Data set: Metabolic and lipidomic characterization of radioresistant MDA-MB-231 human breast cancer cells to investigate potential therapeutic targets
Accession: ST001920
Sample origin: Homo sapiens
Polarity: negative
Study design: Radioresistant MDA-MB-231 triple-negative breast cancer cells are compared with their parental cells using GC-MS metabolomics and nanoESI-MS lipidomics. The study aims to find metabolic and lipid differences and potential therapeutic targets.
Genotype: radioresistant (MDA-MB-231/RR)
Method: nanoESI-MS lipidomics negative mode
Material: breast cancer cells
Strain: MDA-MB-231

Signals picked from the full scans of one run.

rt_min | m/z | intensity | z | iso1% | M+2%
1.53 | 617.0 | 3.8e3 | - | - | -
1.53 | 721.5 | 3.4e3 | - | - | -
1.53 | 626.3 | 3.0e3 | - | - | -
1.53 | 1088.3 | 2.9e3 | - | - | -
1.53 | 606.7 | 5.0e3 | - | - | -
1.53 | 833.4 | 4.3e3 | - | - | -
1.53 | 587.5 | 6.2e3 | - | - | -
1.53 | 595.3 | 6.0e3 | - | - | -
1.53 | 1068.3 | 3.6e3 | - | - | -
1.53 | 764.5 | 3.3e3 | - | - | -
1.53 | 746.5 | 3.3e3 | - | - | -
1.53 | 819.0 | 2.9e3 | - | - | -
1.53 | 656.3 | 2.8e3 | - | - | -
1.53 | 534.5 | 5.7e3 | - | - | -
1.53 | 775.5 | 3.9e3 | 1 | 61 | -
1.53 | 1040.3 | 3.3e3 | - | - | -
1.53 | 618.0 | 3.2e3 | - | - | -
1.53 | 1036.8 | 2.8e3 | - | - | -
1.53 | 820.4 | 2.7e3 | - | - | -
1.53 | 613.7 | 3.9e3 | - | - | -
1.53 | 761.8 | 3.6e3 | - | - | -
1.53 | 589.8 | 3.6e3 | - | - | -
1.53 | 510.9 | 3.5e3 | - | - | -
1.53 | 510.3 | 3.4e3 | - | - | -
1.54 | 606.7 | 5.3e3 | - | - | -
1.54 | 818.2 | 4.3e3 | - | - | -
1.54 | 591.7 | 2.9e3 | - | - | -
1.54 | 1072.6 | 2.9e3 | - | - | -
1.54 | 604.9 | 2.7e3 | - | - | -
1.54 | 592.2 | 6.0e3 | - | - | -
1.54 | 808.3 | 5.6e3 | - | - | -
1.54 | 611.6 | 5.3e3 | - | - | -
1.54 | 719.6 | 4.1e3 | - | - | -
1.54 | 591.1 | 4.0e3 | - | - | -
1.54 | 1088.3 | 3.7e3 | - | - | -
1.54 | 1062.6 | 3.7e3 | - | - | -
1.54 | 749.6 | 3.6e3 | - | - | -
1.54 | 1068.7 | 3.6e3 | - | - | -
1.54 | 816.5 | 3.3e3 | - | - | -
1.54 | 866.4 | 2.7e3 | - | - | -
1.54 | 568.1 | 6.4e3 | - | - | -
1.54 | 616.3 | 6.2e3 | - | - | -
1.54 | 807.0 | 5.6e3 | - | - | -
1.54 | 834.1 | 3.5e3 | - | - | -
1.54 | 630.3 | 3.4e3 | - | - | -
1.54 | 1092.4 | 2.8e3 | - | - | -
1.54 | 766.8 | 3.9e3 | - | - | -
1.54 | 861.6 | 3.7e3 | - | - | -
1.54 | 833.6 | 3.5e3 | - | - | -
1.54 | 641.9 | 3.3e3 | - | - | -
1.54 | 618.2 | 3.1e3 | - | - | -
1.54 | 612.9 | 5.2e3 | - | - | -
1.54 | 588.0 | 5.2e3 | - | - | -
1.54 | 835.4 | 4.5e3 | - | - | -
1.54 | 581.8 | 4.2e3 | - | - | -
1.54 | 533.9 | 3.5e3 | - | - | -
1.54 | 553.1 | 3.2e3 | - | - | -
1.54 | 629.0 | 2.7e3 | - | - | -
1.55 | 598.2 | 4.5e3 | - | - | -
1.55 | 550.1 | 4.4e3 | - | - | -
1.55 | 750.5 | 3.9e3 | - | - | -
1.55 | 721.6 | 3.6e3 | - | - | -
1.55 | 810.1 | 3.5e3 | - | - | -
1.55 | 863.6 | 5.0e3 | - | - | -
1.55 | 566.8 | 4.6e3 | - | - | -
1.55 | 776.5 | 3.9e3 | - | - | -
1.55 | 552.0 | 3.9e3 | - | - | -
1.55 | 626.1 | 3.5e3 | - | - | -
1.55 | 624.3 | 3.2e3 | - | - | -
1.55 | 1068.8 | 3.1e3 | - | - | -
1.55 | 606.8 | 4.5e3 | - | - | -
1.55 | 615.5 | 4.3e3 | - | - | -
1.55 | 722.6 | 3.6e3 | - | - | -
1.55 | 805.8 | 3.5e3 | - | - | -
1.55 | 549.2 | 3.2e3 | - | - | -
1.55 | 836.9 | 3.1e3 | - | - | -
1.55 | 811.7 | 2.8e3 | 1 | 69 | -
1.55 | 610.6 | 6.2e3 | - | - | -
1.55 | 818.6 | 5.7e3 | - | - | -
1.55 | 614.2 | 5.3e3 | - | - | -
1.55 | 757.9 | 4.8e3 | - | - | -
1.55 | 537.8 | 4.2e3 | - | - | -
1.55 | 774.5 | 3.7e3 | - | - | -
1.55 | 1094.9 | 2.8e3 | - | - | -
1.55 | 595.2 | 5.5e3 | - | - | -
1.55 | 888.7 | 4.2e3 | - | - | -
1.55 | 1061.7 | 3.7e3 | - | - | -
1.55 | 577.1 | 3.2e3 | - | - | -
1.55 | 838.7 | 3.1e3 | - | - | -
1.55 | 1063.5 | 3.1e3 | 1 | 102 | -
1.55 | 551.4 | 2.8e3 | - | - | -
1.55 | 1071.3 | 2.7e3 | - | - | -
1.56 | 1039.7 | 3.4e3 | - | - | -
1.56 | 836.0 | 3.0e3 | - | - | -
1.56 | 774.7 | 2.7e3 | - | - | -
1.56 | 595.9 | 5.3e3 | - | - | -
1.56 | 844.5 | 3.7e3 | - | - | -
1.56 | 883.5 | 3.3e3 | - | - | -
1.56 | 634.5 | 3.1e3 | - | - | -
1.56 | 1012.5 | 2.8e3 | - | - | -
